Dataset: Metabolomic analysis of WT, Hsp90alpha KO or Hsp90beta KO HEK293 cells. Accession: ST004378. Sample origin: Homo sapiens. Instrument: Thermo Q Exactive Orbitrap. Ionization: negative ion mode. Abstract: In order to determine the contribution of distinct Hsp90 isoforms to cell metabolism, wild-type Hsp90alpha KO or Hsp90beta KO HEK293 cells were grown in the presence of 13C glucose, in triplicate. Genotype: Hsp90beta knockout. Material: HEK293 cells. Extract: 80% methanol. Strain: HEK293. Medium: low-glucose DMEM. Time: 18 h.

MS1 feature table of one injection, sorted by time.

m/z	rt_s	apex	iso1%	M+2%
677.938	887	3.5e4	-	-
87.020	888	2.0e5	-	-
192.020	888	6.2e4	-	-
273.022	888	5.7e4	-	-
282.479	888	4.3e4	-	-
184.955	888	4.3e4	-	-
328.081	888	4.1e4	-	-
195.033	889	5.5e5	-	-
196.036	889	1.9e5	-	-
213.002	889	1.5e5	-	-
290.968	889	9.0e4	-	-
189.045	889	4.5e4	-	-
139.040	889	4.3e4	-	-
91.031	889	4.1e4	-	-
135.020	889	3.4e4	-	-
273.010	891	3.1e5	19	14
275.017	891	9.8e4	-	-
168.999	891	9.0e4	-	-
342.517	891	4.5e4	-	-
155.002	892	3.9e5	-	-
191.029	892	2.5e5	-	-
112.012	892	1.8e5	-	-
178.044	892	1.3e5	-	-
191.032	892	9.8e4	-	-
288.997	892	6.1e4	-	-
310.967	892	5.6e4	-	-
406.992	892	4.6e4	-	-
190.951	892	4.0e4	-	-
122.025	893	1.7e5	-	-
113.016	893	1.3e5	-	-
405.030	893	1.0e5	-	-
171.981	893	6.6e4	-	-
290.945	893	5.8e4	-	-
190.950	893	4.7e4	-	-
310.978	895	2.3e5	-	-
295.005	895	4.8e4	-	-
199.134	895	4.1e4	-	-
312.955	895	3.8e4	-	-
173.057	895	3.7e4	-	-
344.005	896	1.4e5	-	-
